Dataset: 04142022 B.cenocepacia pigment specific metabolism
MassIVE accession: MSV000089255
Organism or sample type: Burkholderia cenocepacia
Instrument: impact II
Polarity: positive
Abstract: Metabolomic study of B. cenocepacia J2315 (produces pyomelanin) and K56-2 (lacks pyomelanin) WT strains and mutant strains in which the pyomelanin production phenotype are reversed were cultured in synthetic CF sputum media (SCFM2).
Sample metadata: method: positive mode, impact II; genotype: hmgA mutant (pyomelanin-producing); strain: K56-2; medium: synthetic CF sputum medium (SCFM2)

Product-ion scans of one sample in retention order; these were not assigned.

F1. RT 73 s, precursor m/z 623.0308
#	mz	height
1	125.9919	15
2	267.9412	10
3	269.9373	19
4	287.9494	11
5	289.9428	25
6	290.9274	14
7	291.9395	17
8	309.9509	8
9	311.9486	9
10	329.9587	12
11	331.9539	37
12	333.9489	13
13	351.9600	19
14	352.9459	9
15	353.9558	15
16	373.9643	10
17	393.9710	54
18	395.9660	9
19	413.9771	37
20	415.9733	31
21	455.9883	40
22	457.9848	13
23	475.9946	44
24	477.9891	58
25	540.0061	100
26	541.0090	14
27	558.0176	37
28	623.0309	98

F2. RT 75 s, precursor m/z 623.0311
#	mz	height
1	125.9908	11
2	269.9370	12
3	274.9311	7
4	287.9487	6
5	289.9436	14
6	290.9268	8
7	291.9375	8
8	311.9462	6
9	329.9602	8
10	331.9536	25
11	333.9493	7
12	351.9607	16
13	353.9579	7
14	373.9646	6
15	393.9716	36
16	395.9664	8
17	411.9790	6
18	413.9769	21
19	415.9732	20
20	416.9596	6
21	455.9883	32
22	457.9834	11
23	475.9942	35
24	477.9892	40
25	540.0063	83
26	541.0080	10
27	558.0174	24
28	623.0312	100

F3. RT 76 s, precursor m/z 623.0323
#	mz	height
1	125.9911	9
2	186.9632	8
3	267.9402	8
4	269.9363	12
5	274.9326	9
6	289.9424	17
7	290.9280	10
8	291.9391	11
9	292.9228	7
10	329.9583	11
11	331.9543	27
12	333.9495	9
13	349.9635	8
14	351.9604	17
15	353.9556	10
16	373.9658	9
17	393.9710	45
18	395.9662	7
19	413.9759	24
20	415.9720	23
21	455.9865	26
22	457.9840	9
23	475.9933	32
24	477.9889	40
25	540.0067	81
26	541.0117	10
27	558.0166	26
28	623.0310	100

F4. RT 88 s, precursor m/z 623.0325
#	mz	height
1	125.9916	9
2	269.9366	13
3	274.9319	6
4	287.9474	8
5	289.9429	15
6	290.9263	11
7	291.9378	8
8	309.9508	7
9	311.9477	7
10	329.9591	8
11	331.9533	25
12	333.9494	12
13	349.9633	8
14	351.9605	18
15	352.9444	7
16	353.9549	12
17	373.9628	11
18	393.9708	40
19	413.9764	26
20	415.9739	19
21	455.9876	30
22	457.9824	10
23	475.9921	29
24	477.9897	40
25	540.0059	77
26	541.0109	8
27	558.0169	30
28	623.0317	100

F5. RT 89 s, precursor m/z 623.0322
#	mz	height
1	125.9915	9
2	269.9378	9
3	274.9335	5
4	287.9473	7
5	289.9426	11
6	290.9259	12
7	291.9388	8
8	309.9510	6
9	329.9569	8
10	331.9534	17
11	333.9501	9
12	349.9648	4
13	351.9599	11
14	352.9437	8
15	353.9564	6
16	391.9749	4
17	393.9715	38
18	395.9655	7
19	413.9765	23
20	415.9724	18
21	455.9872	24
22	457.9835	6
23	475.9953	25
24	477.9901	32
25	540.0052	64
26	541.0107	8
27	558.0164	23
28	623.0307	100

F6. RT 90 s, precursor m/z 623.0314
#	mz	height
1	125.9914	8
2	186.9626	7
3	269.9384	11
4	274.9321	7
5	287.9477	8
6	289.9429	14
7	290.9264	10
8	291.9387	7
9	292.9230	6
10	311.9468	7
11	331.9537	23
12	333.9488	9
13	349.9647	6
14	351.9599	18
15	353.9559	9
16	373.9632	7
17	393.9701	37
18	395.9677	6
19	413.9772	20
20	415.9710	19
21	455.9861	23
22	457.9829	8
23	475.9941	26
24	477.9893	33
25	540.0061	64
26	541.0090	9
27	558.0163	23
28	623.0309	100

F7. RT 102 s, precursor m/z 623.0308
#	mz	height
1	125.9920	9
2	229.9203	5
3	267.9406	6
4	269.9367	13
5	287.9481	7
6	289.9433	15
7	290.9285	8
8	291.9390	7
9	309.9517	6
10	311.9473	5
11	329.9575	8
12	331.9530	23
13	333.9499	7
14	351.9608	16
15	353.9566	9
16	373.9633	6
17	393.9706	37
18	395.9658	6
19	413.9760	20
20	415.9712	18
21	455.9868	24
22	457.9824	8
23	475.9940	30
24	477.9890	38
25	540.0055	75
26	541.0089	9
27	558.0166	25
28	623.0312	100

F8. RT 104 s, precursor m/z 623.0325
#	mz	height
1	125.9921	9
2	269.9377	10
3	274.9316	11
4	287.9476	9
5	289.9428	13
6	290.9277	12
7	291.9379	10
8	309.9508	8
9	311.9502	7
10	329.9568	8
11	331.9551	25
12	333.9514	7
13	351.9611	13
14	352.9494	8
15	353.9572	11
16	373.9637	9
17	393.9716	50
18	395.9661	7
19	413.9760	26
20	415.9724	19
21	455.9869	33
22	457.9841	8
23	475.9936	31
24	477.9897	44
25	540.0069	83
26	541.0104	10
27	558.0172	29
28	623.0315	100

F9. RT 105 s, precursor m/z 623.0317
#	mz	height
1	125.9912	9
2	248.9797	5
3	269.9379	13
4	274.9340	7
5	287.9486	7
6	289.9436	13
7	290.9282	8
8	291.9366	6
9	292.9240	6
10	329.9572	7
11	331.9529	24
12	333.9498	7
13	351.9594	16
14	353.9573	8
15	373.9647	6
16	391.9734	7
17	393.9713	40
18	395.9665	7
19	413.9762	22
20	415.9737	20
21	455.9866	26
22	457.9841	8
23	475.9935	31
24	477.9896	40
25	540.0064	70
26	541.0121	7
27	558.0182	28
28	623.0316	100

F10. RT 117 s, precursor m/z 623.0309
#	mz	height
1	125.9919	9
2	245.9383	6
3	269.9386	11
4	274.9314	9
5	287.9485	9
6	289.9441	13
7	290.9270	12
8	291.9388	9
9	309.9508	6
10	311.9488	7
11	331.9541	22
12	333.9507	9
13	351.9600	18
14	353.9561	7
15	373.9666	8
16	393.9707	40
17	395.9673	8
18	413.9774	27
19	415.9724	20
20	416.9595	6
21	455.9877	29
22	457.9840	8
23	475.9927	29
24	477.9902	42
25	540.0071	83
26	541.0111	9
27	558.0182	32
28	623.0315	100

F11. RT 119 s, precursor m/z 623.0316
#	mz	height
1	125.9912	14
2	186.9636	9
3	267.9430	10
4	269.9371	10
5	274.9332	9
6	287.9489	7
7	289.9437	18
8	290.9285	10
9	291.9376	10
10	311.9477	7
11	329.9587	9
12	331.9539	25
13	351.9604	20
14	352.9494	7
15	353.9565	9
16	373.9653	7
17	393.9713	45
18	395.9661	8
19	413.9770	21
20	415.9732	25
21	455.9886	31
22	457.9859	10
23	475.9953	34
24	477.9905	47
25	540.0081	85
26	541.0069	11
27	558.0164	28
28	623.0331	100

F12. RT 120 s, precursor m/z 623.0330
#	mz	height
1	125.9912	11
2	248.9789	7
3	267.9427	7
4	269.9381	15
5	287.9476	7
6	289.9431	16
7	290.9264	11
8	291.9382	11
9	309.9528	8
10	311.9477	8
11	329.9585	8
12	331.9540	29
13	333.9514	7
14	349.9665	8
15	351.9598	17
16	353.9558	9
17	373.9658	9
18	393.9709	38
19	413.9777	29
20	415.9721	20
21	455.9877	28
22	457.9830	10
23	475.9946	35
24	477.9897	42
25	540.0059	77
26	541.0113	12
27	558.0172	26
28	623.0316	100

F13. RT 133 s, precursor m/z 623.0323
#	mz	height
1	125.9912	9
2	186.9631	6
3	269.9364	12
4	274.9323	6
5	287.9496	8
6	289.9430	14
7	290.9281	10
8	291.9382	8
9	292.9247	7
10	309.9527	7
11	311.9462	11
12	329.9572	7
13	331.9537	21
14	351.9614	17
15	353.9558	11
16	373.9653	11
17	393.9699	35
18	395.9675	8
19	413.9783	22
20	415.9714	18
21	455.9878	24
22	457.9830	7
23	475.9937	30
24	477.9900	37
25	540.0067	69
26	541.0100	10
27	558.0158	27
28	623.0322	100

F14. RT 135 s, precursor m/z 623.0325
#	mz	height
1	125.9917	10
2	186.9636	9
3	267.9403	8
4	269.9366	14
5	274.9321	7
6	287.9475	7
7	289.9428	19
8	290.9257	8
9	291.9389	11
10	329.9588	8
11	331.9548	27
12	351.9604	17
13	353.9565	7
14	373.9656	9
15	391.9770	7
16	393.9712	36
17	395.9651	9
18	411.9825	8
19	413.9779	25
20	415.9725	20
21	455.9866	34
22	457.9846	8
23	475.9944	31
24	477.9884	47
25	540.0065	80
26	541.0096	12
27	558.0163	29
28	623.0311	100

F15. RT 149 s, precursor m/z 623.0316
#	mz	height
1	125.9916	13
2	269.9373	16
3	274.9323	12
4	287.9494	12
5	289.9437	19
6	290.9291	10
7	291.1445	21
8	291.9367	11
9	311.9486	12
10	329.9583	10
11	331.9542	32
12	333.9490	10
13	349.9647	7
14	351.9599	23
15	353.9564	11
16	373.9634	12
17	393.9702	40
18	411.9781	7
19	413.9767	24
20	415.9716	23
21	455.9865	37
22	457.9852	9
23	475.9948	44
24	477.9885	45
25	540.0052	84
26	541.0082	11
27	558.0165	27
28	623.0320	100

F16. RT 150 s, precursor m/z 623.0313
#	mz	height
1	125.9911	11
2	245.9372	7
3	248.9763	7
4	267.9403	8
5	269.9362	13
6	274.9333	9
7	287.9486	10
8	289.9439	19
9	290.9281	11
10	291.1438	13
11	291.9391	14
12	311.9474	8
13	329.9579	8
14	331.9541	31
15	333.9490	9
16	351.9591	21
17	393.9712	46
18	395.9666	10
19	413.9775	25
20	415.9732	24
21	455.9870	30
22	457.9832	10
23	475.9942	33
24	477.9878	46
25	540.0056	84
26	541.0082	8
27	558.0186	36
28	623.0323	100

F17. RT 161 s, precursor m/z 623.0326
#	mz	height
1	125.9920	12
2	245.9379	6
3	269.9363	13
4	287.9456	7
5	289.9424	14
6	290.9275	9
7	291.1465	7
8	291.9385	10
9	329.9579	10
10	331.9542	24
11	333.9467	7
12	351.9604	20
13	353.9561	12
14	373.9657	8
15	393.9715	41
16	413.9772	25
17	415.9739	19
18	455.9869	27
19	457.9848	10
20	475.9930	33
21	477.9897	36
22	540.0066	66
23	541.0082	11
24	558.0161	22
25	623.0309	100

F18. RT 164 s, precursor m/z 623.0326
#	mz	height
1	125.9917	10
2	186.9634	6
3	248.9788	7
4	269.9368	14
5	274.9346	9
6	287.9481	8
7	289.9433	16
8	290.9283	9
9	291.1457	9
10	291.9389	8
11	329.9584	8
12	331.9532	29
13	333.9477	7
14	351.9601	14
15	353.9557	10
16	393.9699	35
17	395.9655	7
18	413.9786	26
19	415.9704	18
20	455.9872	26
21	475.9929	32
22	477.9886	42
23	540.0068	69
24	541.0056	14
25	558.0152	28
26	623.0319	100

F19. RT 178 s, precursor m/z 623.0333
#	mz	height
1	125.9911	9
2	247.9347	6
3	267.9402	7
4	269.9386	11
5	274.9337	8
6	287.9469	7
7	289.9436	16
8	290.9276	8
9	291.1451	11
10	291.9385	10
11	329.9577	9
12	331.9541	22
13	333.9485	9
14	351.9609	17
15	352.9473	8
16	353.9562	7
17	393.9711	44
18	395.9689	10
19	413.9766	17
20	415.9720	15
21	455.9863	25
22	457.9851	8
23	475.9930	29
24	477.9891	37
25	540.0055	77
26	541.0096	10
27	558.0178	26
28	623.0298	100

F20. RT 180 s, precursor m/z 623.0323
#	mz	height
1	125.9907	10
2	269.9377	11
3	274.9323	8
4	287.9485	8
5	289.9440	15
6	290.9288	15
7	291.1446	12
8	291.9380	11
9	309.9513	8
10	311.9488	10
11	329.9572	10
12	331.9532	26
13	333.9498	8
14	349.9657	7
15	351.9598	17
16	352.9438	8
17	353.9561	12
18	393.9709	39
19	395.9659	8
20	413.9779	36
21	415.9723	22
22	455.9875	29
23	475.9941	35
24	477.9896	49
25	540.0069	76
26	541.0125	13
27	558.0170	36
28	623.0325	100

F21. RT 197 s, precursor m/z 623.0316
#	mz	height
1	125.9925	11
2	267.9416	7
3	269.9368	12
4	287.9488	6
5	289.9432	16
6	290.9265	12
7	291.1427	11
8	291.9399	10
9	309.9506	6
10	311.9483	10
11	329.9609	7
12	331.9567	21
13	333.9497	9
14	351.9596	12
15	352.9445	7
16	353.9536	9
17	373.9648	8
18	393.9705	37
19	413.9771	20
20	415.9731	19
21	455.9873	24
22	457.9832	9
23	475.9926	27
24	477.9884	41
25	540.0062	83
26	541.0080	9
27	558.0162	28
28	623.0316	100

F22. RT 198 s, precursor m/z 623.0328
#	mz	height
1	125.9915	9
2	186.9617	4
3	269.9377	11
4	289.9431	15
5	290.9289	9
6	291.1440	11
7	291.9390	6
8	311.9469	6
9	329.9616	7
10	331.9542	20
11	333.9503	7
12	351.9586	12
13	352.9457	5
14	353.9540	7
15	373.9637	8
16	393.9691	30
17	395.9653	7
18	411.9832	5
19	413.9747	17
20	415.9725	18
21	455.9859	24
22	475.9923	32
23	477.9904	31
24	540.0056	75
25	541.0100	9
26	558.0149	22
27	623.0309	100

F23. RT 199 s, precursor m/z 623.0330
#	mz	height
1	125.9904	9
2	186.9625	9
3	267.9424	8
4	269.9365	9
5	274.9320	10
6	287.9475	10
7	289.9422	15
8	290.9270	8
9	291.1468	12
10	309.9529	6
11	329.9582	10
12	331.9532	29
13	349.9647	7
14	351.9600	19
15	353.9542	7
16	373.9672	9
17	393.9718	44
18	395.9674	8
19	413.9769	23
20	415.9731	17
21	455.9861	24
22	457.9864	10
23	475.9932	25
24	477.9914	48
25	540.0076	77
26	541.0153	9
27	558.0177	22
28	623.0310	100

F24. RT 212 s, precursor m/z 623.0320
#	mz	height
1	125.9916	12
2	267.9417	8
3	269.9365	10
4	274.9310	7
5	287.9464	9
6	289.9436	12
7	290.9280	14
8	291.1457	8
9	311.9453	8
10	329.9572	6
11	331.9539	24
12	333.9479	8
13	351.9608	17
14	353.9565	8
15	371.9701	7
16	373.9664	8
17	391.9751	7
18	393.9699	36
19	413.9774	28
20	415.9748	18
21	455.9876	24
22	457.9835	8
23	475.9927	25
24	477.9893	38
25	540.0075	76
26	541.0080	11
27	558.0184	27
28	623.0309	100

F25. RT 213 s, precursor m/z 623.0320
#	mz	height
1	125.9918	10
2	267.9417	7
3	269.9372	10
4	289.9438	16
5	290.9271	12
6	291.1460	5
7	291.9375	7
8	329.9618	8
9	331.9549	26
10	333.9506	10
11	351.9609	14
12	353.9551	8
13	373.9644	7
14	393.9713	35
15	413.9777	25
16	415.9716	15
17	455.9868	25
18	457.9827	7
19	475.9951	31
20	477.9890	35
21	540.0060	70
22	558.0165	27
23	623.0303	100

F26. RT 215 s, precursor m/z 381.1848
#	mz	height
1	72.0801	5
2	84.0814	9
3	86.0598	31
4	245.1839	6
5	309.0750	5
6	354.1363	9
7	372.1786	12
8	381.1842	100

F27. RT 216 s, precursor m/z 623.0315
#	mz	height
1	125.9911	12
2	186.9614	7
3	269.9358	10
4	274.9312	10
5	289.9441	18
6	290.9261	12
7	291.9370	9
8	309.9519	9
9	311.9465	11
10	331.9540	23
11	333.9479	11
12	349.9646	7
13	351.9590	18
14	353.9556	10
15	371.9687	8
16	373.9634	10
17	393.9720	39
18	395.9661	8
19	413.9753	22
20	415.9729	20
21	455.9892	25
22	457.9844	8
23	475.9938	35
24	477.9893	48
25	540.0054	81
26	541.0071	7
27	558.0165	28
28	623.0308	100

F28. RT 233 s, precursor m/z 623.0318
#	mz	height
1	125.9909	10
2	267.9422	7
3	269.9369	8
4	274.9323	7
5	287.9480	6
6	289.9419	16
7	290.9265	6
8	291.9393	7
9	309.9535	6
10	329.9574	7
11	331.9539	22
12	333.9499	7
13	351.9590	14
14	353.9571	8
15	373.9639	6
16	393.9703	31
17	395.9689	7
18	411.9799	6
19	413.9767	23
20	415.9736	18
21	455.9867	19
22	457.9839	8
23	475.9935	25
24	477.9894	33
25	540.0056	63
26	541.0120	7
27	558.0181	24
28	623.0319	100

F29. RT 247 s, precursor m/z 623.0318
#	mz	height
1	84.0815	9
2	125.9918	12
3	269.9366	12
4	274.9322	7
5	287.9469	7
6	289.9427	15
7	290.9280	11
8	291.9376	9
9	309.9527	8
10	311.9500	8
11	329.9629	7
12	331.9539	25
13	333.9502	7
14	351.9601	15
15	353.9547	9
16	373.9637	8
17	393.9705	34
18	395.9648	7
19	413.9771	30
20	415.9708	19
21	455.9872	23
22	457.9829	9
23	475.9944	26
24	477.9908	43
25	540.0064	80
26	541.0112	10
27	558.0170	27
28	623.0309	100

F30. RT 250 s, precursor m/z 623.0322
#	mz	height
1	84.0803	7
2	125.9917	10
3	267.9412	7
4	269.9379	8
5	274.9330	7
6	289.9442	14
7	290.9286	9
8	309.9521	7
9	311.9481	7
10	329.9597	8
11	331.9547	26
12	333.9478	8
13	349.9633	5
14	351.9592	15
15	353.9581	7
16	373.9642	7
17	393.9714	34
18	395.9672	6
19	413.9762	20
20	415.9720	22
21	455.9879	26
22	457.9849	7
23	475.9950	29
24	477.9893	34
25	540.0049	65
26	541.0070	9
27	558.0170	25
28	623.0311	100

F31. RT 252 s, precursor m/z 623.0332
#	mz	height
1	125.9919	11
2	248.9791	7
3	267.9430	8
4	269.9366	13
5	287.9486	11
6	289.9434	16
7	290.9266	8
8	291.9396	8
9	329.9576	9
10	331.9539	25
11	333.9495	8
12	349.9654	7
13	351.9603	16
14	353.9568	9
15	373.9643	8
16	391.9748	7
17	393.9706	34
18	395.9665	9
19	413.9762	24
20	415.9721	20
21	455.9885	30
22	457.9854	7
23	475.9944	26
24	477.9900	41
25	540.0060	72
26	541.0072	9
27	558.0166	30
28	623.0319	100

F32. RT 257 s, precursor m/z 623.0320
#	mz	height
1	125.9910	10
2	267.9428	8
3	269.9364	10
4	274.9341	8
5	287.9481	11
6	289.9433	16
7	290.9278	10
8	291.9399	10
9	309.9526	8
10	311.9470	9
11	331.9534	27
12	333.9502	11
13	351.9593	18
14	352.9435	8
15	353.9551	7
16	373.9652	10
17	393.9719	45
18	395.9677	9
19	413.9761	29
20	415.9732	18
21	455.9877	26
22	457.9878	11
23	475.9954	35
24	477.9893	38
25	540.0074	75
26	541.0091	11
27	558.0162	32
28	623.0313	100

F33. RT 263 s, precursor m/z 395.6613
#	mz	height
1	70.0649	8
2	72.0804	8
3	84.0806	4
4	86.0601	14
5	86.0964	7
6	113.0708	8
7	116.0705	6
8	131.0821	4
9	386.6565	9
10	395.6609	100

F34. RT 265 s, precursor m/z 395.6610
#	mz	height
1	70.0652	11
2	72.0804	13
3	84.0811	9
4	85.0773	6
5	86.0600	14
6	86.0960	10
7	113.0717	8
8	116.0708	10
9	131.0827	6
10	386.6541	11
11	387.1534	10
12	395.6604	100

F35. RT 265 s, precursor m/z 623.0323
#	mz	height
1	125.9921	12
2	267.9403	8
3	269.9370	17
4	289.9439	16
5	290.9271	12
6	291.9402	10
7	292.9227	8
8	309.9535	8
9	311.9489	8
10	329.9583	10
11	331.9537	25
12	333.9485	9
13	351.9590	16
14	352.9455	8
15	353.9557	11
16	373.9638	7
17	393.9720	42
18	395.9671	8
19	413.9774	26
20	415.9734	19
21	455.9877	30
22	457.9822	8
23	475.9940	35
24	477.9892	44
25	540.0068	90
26	541.0107	8
27	558.0173	28
28	623.0312	100

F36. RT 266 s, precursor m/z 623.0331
#	mz	height
1	125.9906	9
2	248.9805	7
3	267.9441	7
4	269.9362	11
5	274.9337	9
6	287.9475	9
7	289.9436	19
8	290.9279	13
9	291.9392	11
10	292.9249	7
11	311.9483	8
12	329.9572	9
13	331.9531	27
14	333.9499	8
15	349.9661	7
16	351.9609	18
17	353.9568	9
18	393.9705	40
19	413.9780	26
20	415.9738	25
21	455.9878	30
22	457.9854	7
23	475.9925	27
24	477.9898	46
25	540.0069	72
26	541.0084	11
27	558.0179	28
28	623.0308	100

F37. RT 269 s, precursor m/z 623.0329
#	mz	height
1	125.9915	11
2	267.9420	6
3	269.9362	11
4	289.9443	13
5	290.9289	10
6	291.9380	7
7	292.9232	8
8	309.9536	8
9	311.9476	6
10	331.9535	25
11	333.9482	7
12	351.9595	13
13	352.9460	6
14	353.9586	7
15	373.9631	8
16	393.9715	35
17	395.9672	7
18	411.9842	6
19	413.9764	25
20	415.9719	19
21	455.9878	26
22	457.9849	9
23	475.9947	29
24	477.9898	36
25	540.0064	68
26	541.0099	9
27	558.0165	29
28	623.0306	100

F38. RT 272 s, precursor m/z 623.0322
#	mz	height
1	125.9911	9
2	267.9403	6
3	269.9385	11
4	274.9306	6
5	287.9478	6
6	289.9420	15
7	290.9272	10
8	291.9391	8
9	311.9473	7
10	329.9581	8
11	331.9532	24
12	333.9520	8
13	351.9595	13
14	353.9572	8
15	371.9693	6
16	391.9728	6
17	393.9719	37
18	411.9811	6
19	413.9775	21
20	415.9723	21
21	455.9888	22
22	457.9833	10
23	475.9927	28
24	477.9885	38
25	540.0068	73
26	541.0085	8
27	558.0162	27
28	623.0311	100

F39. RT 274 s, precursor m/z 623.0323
#	mz	height
1	125.9915	14
2	267.9434	8
3	269.9375	14
4	287.9491	9
5	289.9438	17
6	290.9276	9
7	291.9377	7
8	309.9514	7
9	311.9478	9
10	329.9592	10
11	331.9539	27
12	333.9498	11
13	351.9597	16
14	352.9444	8
15	353.9554	8
16	373.9637	8
17	391.9755	8
18	393.9707	37
19	395.9661	8
20	413.9768	26
21	415.9714	20
22	455.9872	29
23	457.9841	9
24	475.9946	33
25	477.9901	46
26	540.0052	73
27	558.0160	31
28	623.0311	100

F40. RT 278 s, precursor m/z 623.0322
#	mz	height
1	84.0797	7
2	125.9915	8
3	269.9368	14
4	274.9325	8
5	289.9431	16
6	290.9271	10
7	291.9377	9
8	309.9523	7
9	311.9460	8
10	329.9583	6
11	331.9536	26
12	333.9496	9
13	349.9664	5
14	351.9598	15
15	353.9574	9
16	373.9642	8
17	391.9747	8
18	393.9707	39
19	413.9771	26
20	415.9729	18
21	455.9861	25
22	457.9855	10
23	475.9930	28
24	477.9892	44
25	540.0060	79
26	541.0074	11
27	558.0176	30
28	623.0315	100

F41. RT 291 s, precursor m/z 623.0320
#	mz	height
1	84.0812	6
2	125.9922	10
3	248.9163	7
4	248.9804	6
5	267.9408	6
6	269.9367	11
7	287.9470	11
8	289.9428	16
9	290.9286	9
10	291.9399	11
11	309.9510	6
12	331.9536	27
13	333.9491	7
14	351.9616	15
15	353.9568	11
16	373.9631	7
17	393.9708	40
18	395.9685	9
19	413.9766	28
20	415.9730	21
21	455.9867	26
22	457.9816	8
23	475.9935	29
24	477.9888	38
25	540.0060	78
26	541.0112	7
27	558.0155	26
28	623.0317	100

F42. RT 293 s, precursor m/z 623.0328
#	mz	height
1	125.9912	12
2	227.9256	6
3	269.9382	11
4	287.9507	9
5	289.9443	19
6	290.9276	12
7	291.9383	10
8	292.9247	6
9	309.9510	8
10	311.9483	10
11	329.9583	10
12	331.9526	27
13	333.9499	9
14	349.9643	7
15	351.9600	15
16	353.9569	9
17	373.9647	7
18	393.9712	38
19	413.9786	25
20	415.9731	17
21	455.9890	31
22	457.9837	7
23	475.9932	28
24	477.9883	38
25	540.0056	72
26	541.0101	11
27	558.0167	29
28	623.0305	100

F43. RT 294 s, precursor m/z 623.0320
#	mz	height
1	125.9916	10
2	248.9783	8
3	267.9420	9
4	269.9370	16
5	287.9474	8
6	289.9438	15
7	291.9384	10
8	292.9252	9
9	309.9517	8
10	311.9453	8
11	329.9584	9
12	331.9538	27
13	333.9485	10
14	351.9609	21
15	352.9422	8
16	353.9532	9
17	373.9653	9
18	393.9705	44
19	413.9768	30
20	415.9707	22
21	455.9884	29
22	457.9812	10
23	475.9947	37
24	477.9902	48
25	540.0055	94
26	541.0082	12
27	558.0161	34
28	623.0322	100

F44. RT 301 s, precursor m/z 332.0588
#	mz	height
1	70.0650	4
2	84.0811	9
3	86.0975	4
4	164.0164	40
5	192.0119	88
6	193.0157	8
7	210.0240	4
8	220.0070	72
9	221.0098	9
10	238.0170	100
11	239.0188	11
12	240.0120	4
13	332.0579	8

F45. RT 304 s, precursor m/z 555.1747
#	mz	height
1	84.0805	4
2	86.0959	9
3	124.9909	100
4	143.0012	40
5	161.0123	14
6	211.0273	42
7	229.0380	34
8	229.1553	12
9	247.0491	16
10	297.0645	15
11	315.0751	9
12	326.2076	16
13	383.1011	72
14	384.1022	12
15	401.1119	15

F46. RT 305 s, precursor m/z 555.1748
#	mz	height
1	70.0646	3
2	84.0809	4
3	86.0957	7
4	124.9907	100
5	125.9946	6
6	143.0017	44
7	161.0116	14
8	211.0276	39
9	229.0389	25
10	229.1565	10
11	230.0414	4
12	247.0490	17
13	297.0649	13
14	315.0769	10
15	326.2077	14
16	327.2111	4
17	383.1005	63
18	384.1057	12
19	401.1122	13
20	402.1153	3

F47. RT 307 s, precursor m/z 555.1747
#	mz	height
1	70.0655	5
2	84.0810	5
3	86.0961	5
4	124.9907	100
5	125.9944	6
6	143.0015	47
7	161.0119	14
8	200.1387	3
9	211.0274	40
10	212.0297	4
11	229.0382	30
12	229.1550	10
13	247.0499	19
14	297.0650	17
15	315.0752	11
16	326.2075	13
17	327.2112	5
18	383.1007	72
19	384.1055	13
20	401.1107	13

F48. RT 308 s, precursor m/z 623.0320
#	mz	height
1	125.9914	7
2	201.1221	8
3	267.9406	7
4	269.9372	10
5	274.9324	7
6	287.9471	8
7	289.9436	17
8	290.9268	7
9	291.9410	8
10	309.9510	6
11	311.9492	9
12	329.9576	10
13	331.9551	25
14	333.9488	8
15	349.9631	6
16	351.9592	13
17	373.9659	10
18	393.9702	32
19	395.9670	6
20	413.9769	22
21	415.9714	18
22	455.9877	21
23	475.9934	25
24	477.9903	38
25	540.0057	74
26	541.0107	11
27	558.0173	24
28	623.0313	100

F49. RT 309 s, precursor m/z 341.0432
#	mz	height
1	84.0799	4
2	123.0662	36
3	187.0975	7
4	188.1044	4
5	215.0931	12
6	216.1002	11
7	231.0876	13
8	245.1025	5
9	259.0825	4
10	297.0167	6
11	310.9945	3
12	323.0147	28
13	324.0190	9
14	325.0114	53
15	326.0149	10
16	339.0446	51
17	341.0427	100

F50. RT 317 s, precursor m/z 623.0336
#	mz	height
1	125.9912	15
2	201.1230	9
3	267.9408	7
4	269.9377	13
5	274.9324	9
6	289.9438	21
7	290.9282	11
8	291.9401	10
9	309.9501	7
10	311.9471	8
11	329.9585	12
12	331.9545	27
13	333.9490	10
14	351.9611	21
15	353.9551	11
16	391.9728	8
17	393.9700	39
18	413.9763	25
19	415.9724	25
20	455.9873	30
21	475.9931	38
22	477.9909	44
23	540.0062	88
24	541.0063	11
25	558.0149	36
26	623.0310	100

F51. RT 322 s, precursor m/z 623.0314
#	mz	height
1	86.0967	6
2	125.9912	10
3	201.1240	7
4	269.9377	10
5	274.9324	7
6	289.9438	16
7	290.9276	12
8	291.9393	11
9	309.9532	8
10	311.9478	8
11	329.9558	9
12	331.9531	24
13	333.9507	9
14	351.9605	17
15	352.9461	7
16	353.9582	8
17	373.9650	8
18	393.9711	36
19	413.9756	23
20	415.9716	19
21	455.9872	30
22	457.9823	7
23	475.9937	29
24	477.9895	37
25	540.0057	72
26	541.0087	9
27	558.0167	30
28	623.0319	100
